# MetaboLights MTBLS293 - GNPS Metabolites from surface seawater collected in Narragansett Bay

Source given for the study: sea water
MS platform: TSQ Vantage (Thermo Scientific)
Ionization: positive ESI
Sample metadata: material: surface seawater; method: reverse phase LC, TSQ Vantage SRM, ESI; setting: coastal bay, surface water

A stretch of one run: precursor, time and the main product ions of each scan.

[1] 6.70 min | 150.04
54.8984; 11% / 88.0426; 15% / 102.1271; 3% / 104.0211; 19% / 104.9946; 22% / 107.9537; 16% / 109.0105; 20% / 109.9473; 3% / 114.1026; 17% / 119.0077; 3% / 122.1030; 73% / 122.9420; 19% / 131.9665; 100% / 132.9912; 72%

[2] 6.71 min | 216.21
101.0877; 9% / 109.9914; 5% / 112.9482; 4% / 120.1301; 7% / 128.8804; 7% / 157.0656; 13% / 168.0339; 8% / 170.0236; 26% / 171.1629; 53% / 172.0631; 9% / 173.0046; 13% / 174.9501; 100% / 176.1188; 3% / 180.0398; 4% / 181.0678; 17% / 184.9604; 5% / 186.0000; 2% / 187.7968; 3% / 198.0705; 83% / 207.1181; 4%

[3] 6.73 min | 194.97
57.8998; 3% / 132.9806; 7% / 134.9307; 16% / 135.9771; 3% / 138.0699; 10% / 149.0668; 4% / 152.9085; 4% / 153.9147; 100% / 165.9839; 4% / 167.0267; 2% / 176.9943; 15% / 186.1923; 2%

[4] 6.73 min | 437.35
181.0353; 2% / 182.1415; 2% / 203.0351; 2% / 219.1417; 7% / 270.0931; 3% / 309.0178; 9% / 323.1783; 4% / 336.0112; 2% / 347.8711; 6% / 356.1447; 4% / 363.3881; 4% / 370.2968; 7% / 379.4278; 5% / 387.2255; 3% / 391.0952; 11% / 391.9722; 100% / 393.2826; 5% / 395.7788; 4% / 403.0820; 3% / 419.1264; 6% / 420.0205; 5% / 427.4900; 6% / 428.0774; 3% / 429.3225; 7%

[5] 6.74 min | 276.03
143.1340; 13% / 163.1281; 4% / 173.0339; 3% / 207.0515; 5% / 215.1224; 6% / 215.8837; 14% / 229.9464; 13% / 231.9730; 11% / 232.9571; 28% / 234.8681; 100% / 240.2962; 3% / 252.8025; 38% / 257.1421; 34% / 258.1068; 36% / 258.8841; 5% / 267.1367; 12%

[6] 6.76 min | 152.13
108.9149; 5% / 111.0548; 21% / 112.0833; 3% / 124.1332; 3% / 125.1097; 4% / 129.8290; 5% / 130.9229; 23% / 134.0152; 14% / 134.9562; 100%

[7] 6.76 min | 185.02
100.0078; 2% / 101.0946; 4% / 101.9546; 3% / 102.8600; 4% / 110.9267; 7% / 112.9569; 5% / 116.1124; 3% / 121.9329; 3% / 128.9503; 3% / 135.0844; 6% / 140.8526; 26% / 141.9197; 4% / 143.0028; 10% / 143.9320; 100% / 149.1839; 5% / 157.0328; 9% / 164.1702; 18% / 167.0026; 70% / 168.0413; 24% / 172.8535; 7%

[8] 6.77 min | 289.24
99.1124; 3% / 118.0285; 5% / 124.9616; 3% / 127.0449; 3% / 145.0501; 9% / 156.9005; 8% / 159.0787; 4% / 161.1453; 9% / 169.0892; 4% / 175.0175; 20% / 181.0336; 4% / 202.8896; 11% / 217.2040; 3% / 220.9223; 11% / 222.8736; 3% / 229.2745; 3% / 230.8822; 2% / 242.8905; 13% / 245.0606; 50% / 246.9521; 3% / 247.8507; 100% / 250.8771; 5% / 252.9760; 8% / 257.2736; 4% / 261.2764; 4% / 265.7053; 5% / 271.1553; 67% / 272.2041; 23% / 283.3160; 13%

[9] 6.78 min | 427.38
128.9918; 29% / 130.8351; 2% / 140.9985; 11% / 147.0001; 6% / 148.9215; 5% / 251.1741; 12% / 261.0369; 3% / 263.2349; 3% / 269.0348; 100% / 270.9198; 5% / 287.0802; 62% / 298.9683; 5% / 301.2221; 5% / 330.9612; 2% / 347.6772; 8% / 352.0844; 3% / 370.6947; 9% / 374.3308; 11% / 374.9057; 4% / 388.9818; 3% / 407.9937; 3% / 408.9402; 43% / 409.9412; 16% / 412.2176; 6% / 418.1256; 11% / 418.7906; 6%

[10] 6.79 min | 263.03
103.9740; 5% / 182.0435; 15% / 216.9611; 100% / 221.0848; 5% / 234.9083; 13% / 244.1705; 3% / 245.0688; 18%

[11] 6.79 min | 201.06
73.0841; 2% / 80.8984; 3% / 82.9089; 4% / 84.9492; 7% / 86.9740; 2% / 87.9210; 2% / 95.0989; 6% / 111.0775; 6% / 113.9867; 13% / 128.9304; 21% / 135.0896; 3% / 139.0965; 5% / 147.1091; 2% / 150.9446; 4% / 154.8386; 20% / 155.9668; 9% / 159.0130; 7% / 159.8506; 35% / 164.8376; 6% / 172.9787; 8% / 178.0552; 4% / 179.0603; 3% / 180.0335; 10% / 182.0881; 2% / 183.0707; 100%

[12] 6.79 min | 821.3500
309.2068; 4% / 391.2206; 15% / 531.9097; 12% / 534.1417; 26% / 535.3405; 24% / 600.6328; 7% / 606.0266; 4% / 607.1599; 6% / 631.2978; 3% / 692.1341; 2% / 719.2536; 100% / 741.4899; 4% / 754.4119; 11% / 792.3650; 4% / 795.1935; 3% / 812.6346; 12%

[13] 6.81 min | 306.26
144.9768; 6% / 190.0553; 3% / 208.9382; 2% / 216.0040; 3% / 217.0677; 6% / 246.0599; 6% / 252.9704; 5% / 260.0886; 5% / 264.9761; 7% / 269.7509; 21% / 288.3510; 40% / 289.0466; 100% / 298.3587; 6% / 299.8979; 3%

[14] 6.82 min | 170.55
71.9353; 19% / 88.8929; 100% / 129.0563; 4% / 138.0397; 7% / 143.1101; 6% / 149.9008; 19% / 151.9787; 16% / 153.0029; 17% / 158.8310; 5%

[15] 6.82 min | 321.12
131.1673; 7% / 142.9952; 6% / 149.0026; 8% / 182.9472; 4% / 184.8333; 8% / 191.0357; 3% / 197.0345; 3% / 201.1188; 10% / 208.9819; 9% / 227.0742; 15% / 230.2483; 23% / 239.2048; 3% / 249.1101; 4% / 254.9733; 3% / 260.1168; 3% / 261.0333; 100% / 268.7366; 22% / 275.2910; 25% / 276.1169; 3% / 278.7126; 3% / 279.8277; 30% / 285.1491; 37% / 293.8904; 18% / 299.0787; 19% / 303.0370; 90% / 311.7309; 30%

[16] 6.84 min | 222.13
84.0266; 3% / 106.8963; 7% / 118.9173; 5% / 120.0563; 3% / 128.8891; 5% / 139.8793; 10% / 144.0593; 3% / 147.9757; 12% / 160.0774; 6% / 163.0504; 39% / 164.2000; 5% / 166.1281; 6% / 169.2055; 3% / 173.2095; 4% / 175.9737; 25% / 177.0350; 7% / 179.1372; 3% / 180.0114; 5% / 180.9037; 100% / 186.8711; 37% / 194.1653; 12% / 194.8747; 4% / 200.8844; 27% / 201.8394; 11% / 203.1275; 7% / 204.0101; 77% / 205.1383; 46% / 207.2499; 87%

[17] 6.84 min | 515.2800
157.1525; 11% / 185.1592; 45% / 199.2538; 11% / 227.1984; 7% / 243.8970; 19% / 270.0810; 9% / 293.8939; 14% / 301.7272; 29% / 314.0668; 22% / 341.3972; 21% / 354.6956; 10% / 374.3158; 29% / 398.0228; 15% / 399.2302; 13% / 400.0218; 16% / 407.6635; 21% / 412.2370; 10% / 414.3901; 25% / 423.2731; 47% / 426.9539; 38% / 428.2513; 15% / 444.1442; 9% / 454.4212; 6% / 457.3138; 10% / 470.1538; 100% / 470.7448; 27% / 471.4338; 11% / 480.2019; 6% / 488.3813; 11% / 492.3142; 15% / 496.5697; 13% / 497.4237; 6% / 505.8932; 42% / 506.7626; 29% / 507.3674; 6% / 509.0388; 8%

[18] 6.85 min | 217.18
72.9680; 44% / 80.9361; 27% / 98.9240; 14% / 110.9698; 11% / 114.0674; 7% / 121.1384; 4% / 123.0985; 13% / 125.0382; 5% / 128.9869; 12% / 130.0946; 6% / 136.9283; 6% / 138.1130; 7% / 145.0584; 31% / 154.9781; 67% / 157.0649; 46% / 158.0377; 10% / 158.9189; 6% / 161.1936; 3% / 169.0179; 6% / 170.8426; 33% / 172.0379; 18% / 173.0945; 69% / 175.0583; 90% / 175.9707; 20% / 181.2304; 27% / 182.0414; 13% / 184.8627; 3% / 187.7768; 3% / 190.2423; 7% / 197.2545; 4% / 199.1243; 100% / 200.0913; 13% / 202.8301; 6% / 208.0248; 13%

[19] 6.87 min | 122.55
59.0364; 8% / 79.0417; 12% / 80.8767; 22% / 81.9607; 6% / 88.0388; 48% / 94.1256; 11% / 94.9397; 50% / 95.8850; 24% / 101.9548; 100% / 104.0717; 15% / 106.0833; 4%

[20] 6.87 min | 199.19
69.0053; 3% / 73.9209; 3% / 78.9296; 2% / 82.0062; 2% / 84.0445; 5% / 85.9666; 2% / 93.1044; 2% / 95.0561; 2% / 96.0297; 2% / 96.8977; 4% / 98.0403; 7% / 98.8846; 2% / 100.0012; 3% / 107.9728; 3% / 111.0278; 3% / 111.9545; 3% / 113.8915; 4% / 122.1452; 3% / 125.1604; 2% / 129.1117; 4% / 136.0617; 3% / 139.1279; 2% / 139.8547; 3% / 156.9374; 6% / 157.8808; 100% / 162.0929; 3% / 162.8557; 2% / 164.1317; 3% / 168.8867; 3% / 177.0904; 2% / 180.9572; 25% / 181.9787; 5%

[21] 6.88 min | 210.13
133.0371; 2% / 154.0148; 11% / 168.7926; 44% / 173.9615; 4% / 175.9028; 6% / 183.1308; 5% / 192.0507; 29% / 192.9388; 100% / 194.0556; 20% / 201.1204; 10%

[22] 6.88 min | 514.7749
161.1579; 18% / 162.0792; 18% / 185.0858; 41% / 213.0762; 26% / 244.1638; 92% / 280.3429; 16% / 289.2424; 26% / 301.1632; 56% / 301.7014; 38% / 314.3219; 19% / 329.9244; 18% / 358.0026; 20% / 374.2184; 15% / 399.4478; 13% / 413.9695; 50% / 422.7835; 26% / 426.0231; 28% / 432.1789; 43% / 434.0527; 38% / 434.8534; 51% / 437.3905; 48% / 442.9748; 25% / 461.6964; 46% / 468.7393; 19% / 470.0979; 41% / 470.8188; 36% / 475.9507; 16% / 479.0630; 99% / 488.3978; 100% / 495.1202; 13% / 496.4778; 18% / 497.3089; 21% / 497.8183; 51% / 505.4248; 94% / 506.1180; 89% / 507.0433; 61%

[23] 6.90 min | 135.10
62.9129; 5% / 91.0867; 4% / 103.0370; 16% / 107.0128; 8% / 116.9470; 100% / 125.8399; 3%

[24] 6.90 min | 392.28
148.9890; 100% / 149.9435; 47% / 167.0130; 23% / 167.9138; 13% / 208.2675; 3% / 259.9805; 3% / 260.9019; 9% / 278.9355; 12% / 280.1953; 15% / 308.0247; 5% / 374.0698; 5% / 374.9173; 3% / 385.3157; 3% / 386.2039; 5%

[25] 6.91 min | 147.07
56.9418; 3% / 68.9251; 7% / 72.9686; 3% / 76.8876; 16% / 90.9292; 7% / 97.0024; 8% / 100.9987; 16% / 102.8648; 6% / 104.8955; 17% / 105.8761; 47% / 107.0333; 4% / 110.9012; 5% / 112.0294; 5% / 116.9539; 3% / 119.0770; 16% / 128.9549; 100% / 129.9852; 70% / 134.1175; 4% / 134.9565; 16% / 144.1218; 7%

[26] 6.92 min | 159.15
66.9186; 2% / 71.9511; 11% / 84.9797; 7% / 96.8697; 54% / 98.9491; 10% / 101.9028; 16% / 102.9501; 7% / 106.8573; 12% / 113.9006; 100% / 114.9025; 13% / 115.8633; 2% / 116.9505; 45% / 126.9334; 6% / 131.1178; 7% / 140.8874; 68% / 141.9616; 4%

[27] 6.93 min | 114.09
67.8985; 7% / 68.9964; 25% / 70.9100; 10% / 71.9894; 12% / 78.8960; 59% / 83.9919; 3% / 86.0209; 5% / 86.9492; 4% / 95.9228; 100% / 97.0433; 24%

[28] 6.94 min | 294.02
109.0547; 3% / 155.0695; 9% / 158.2044; 9% / 162.9501; 2% / 164.1997; 4% / 180.9586; 2% / 182.1363; 3% / 205.1514; 10% / 207.9079; 8% / 227.2323; 6% / 230.0451; 26% / 231.0191; 6% / 236.9779; 24% / 238.1247; 3% / 241.1348; 3% / 244.0259; 3% / 248.0899; 8% / 248.9158; 13% / 250.2033; 3% / 250.9881; 7% / 252.9607; 100% / 255.9610; 3% / 257.2965; 4% / 259.1314; 11% / 261.9090; 4% / 266.2444; 34% / 275.0581; 53% / 276.1590; 46% / 276.9886; 17% / 284.1547; 20% / 285.3298; 13% / 286.0836; 9%

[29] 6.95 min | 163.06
73.0154; 3% / 90.9580; 10% / 98.9276; 3% / 106.9922; 6% / 114.9581; 6% / 116.8720; 100% / 118.9088; 2% / 119.9204; 5% / 120.9193; 75% / 127.0995; 2% / 134.9537; 2% / 138.8784; 4% / 139.9360; 3% / 144.9842; 8% / 151.0852; 2%

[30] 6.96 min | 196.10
83.9608; 9% / 95.0141; 7% / 96.0567; 6% / 96.9186; 4% / 109.0472; 7% / 119.1447; 10% / 123.1612; 3% / 123.9534; 7% / 135.9832; 2% / 137.0783; 7% / 138.0443; 8% / 151.0628; 13% / 151.9174; 4% / 153.1507; 11% / 154.1585; 9% / 155.0052; 100% / 160.9972; 75% / 164.1196; 2% / 166.0688; 3% / 168.1105; 19% / 169.0823; 2% / 172.0401; 3% / 177.9890; 55% / 178.8861; 51% / 181.1951; 3% / 186.9741; 3%

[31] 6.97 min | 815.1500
366.0833; 7% / 433.2961; 76% / 484.3624; 31% / 503.1358; 15% / 515.2766; 100% / 568.2500; 7% / 612.7451; 84% / 708.2928; 15% / 734.1399; 49% / 764.2864; 29% / 793.5834; 5% / 797.0031; 43%

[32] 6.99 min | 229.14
88.0151; 3% / 109.0028; 4% / 111.0454; 4% / 112.0317; 2% / 112.9941; 3% / 114.0638; 3% / 115.0526; 10% / 128.8596; 22% / 137.1463; 2% / 139.1293; 2% / 146.9247; 28% / 150.9927; 9% / 183.0810; 12% / 186.9238; 17% / 187.9984; 32% / 192.9832; 16% / 201.0836; 7% / 202.0322; 3% / 211.0385; 100% / 212.1573; 11% / 221.0682; 6%

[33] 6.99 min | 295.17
91.0768; 2% / 119.0385; 4% / 136.0076; 100% / 249.0348; 17% / 249.8786; 4% / 259.2095; 3% / 277.1853; 9% / 278.0777; 35%

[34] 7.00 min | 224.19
93.1240; 10% / 113.0477; 2% / 121.0511; 6% / 123.1212; 6% / 127.1664; 4% / 130.0343; 3% / 137.9233; 4% / 141.1099; 2% / 144.0300; 2% / 151.1011; 8% / 160.8893; 3% / 164.1231; 15% / 164.9523; 59% / 178.0247; 85% / 179.1337; 100% / 179.9086; 6% / 182.0644; 4% / 182.8563; 98% / 196.0884; 12% / 197.0939; 9% / 200.9243; 4% / 203.2303; 19% / 206.0623; 21% / 206.9752; 20% / 208.0970; 6% / 209.0253; 5% / 210.2383; 5%

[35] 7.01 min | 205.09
71.0000; 2% / 98.8827; 5% / 107.1244; 3% / 118.0847; 27% / 119.0698; 7% / 145.0732; 29% / 145.8354; 9% / 146.9158; 20% / 149.0277; 15% / 159.1313; 3% / 160.1384; 5% / 160.8649; 35% / 162.9867; 17% / 164.1113; 15% / 174.9750; 19% / 176.9754; 43% / 187.0878; 100% / 188.0284; 15% / 189.1990; 9% / 196.0173; 30%

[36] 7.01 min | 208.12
68.9554; 3% / 95.1117; 3% / 96.0287; 4% / 98.1210; 6% / 108.9281; 6% / 111.1324; 2% / 115.0438; 2% / 131.9540; 2% / 145.9094; 5% / 150.0306; 3% / 152.0862; 12% / 162.1064; 3% / 164.0276; 2% / 166.8100; 100% / 176.0887; 4% / 178.9290; 5% / 180.0245; 15% / 184.9178; 5% / 186.9255; 16% / 190.0212; 40% / 191.0264; 16% / 199.1136; 5%

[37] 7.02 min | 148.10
68.9507; 10% / 73.9884; 15% / 87.8665; 6% / 102.0802; 17% / 102.9612; 9% / 106.0349; 16% / 107.8738; 4% / 117.0449; 5% / 129.9782; 100% / 131.1200; 25% / 136.0596; 42%

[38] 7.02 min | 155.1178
57.9855; 5% / 72.9099; 6% / 74.0102; 24% / 94.9546; 2% / 96.0713; 4% / 97.0579; 15% / 98.0708; 7% / 99.8580; 7% / 109.9448; 16% / 112.9985; 23% / 113.9585; 20% / 114.9220; 8% / 124.0162; 9% / 128.0143; 5% / 129.0020; 33% / 137.9244; 100% / 139.0199; 68% / 144.0913; 23% / 146.8638; 32%

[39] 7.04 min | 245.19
85.9082; 100% / 131.9598; 26% / 187.0370; 9% / 199.0425; 61% / 204.0173; 2% / 216.9901; 3% / 227.0152; 36% / 228.0473; 6%

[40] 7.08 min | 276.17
86.0272; 5% / 100.0399; 6% / 102.9665; 12% / 113.9296; 67% / 120.0560; 84% / 120.9178; 16% / 133.0449; 5% / 161.1917; 4% / 169.8826; 4% / 172.8982; 11% / 181.1586; 13% / 185.1584; 5% / 190.0830; 16% / 194.1215; 6% / 195.2489; 23% / 206.0415; 4% / 217.2768; 7% / 222.9731; 14% / 225.8634; 7% / 227.1197; 5% / 230.0563; 27% / 231.1152; 5% / 232.0335; 41% / 234.1554; 22% / 234.9608; 100% / 239.8734; 6% / 241.2000; 11% / 251.7307; 10% / 252.9598; 10% / 254.0456; 31% / 258.0335; 76% / 258.8899; 84% / 263.0420; 27% / 267.1907; 12% / 267.7539; 16% / 270.3022; 21%
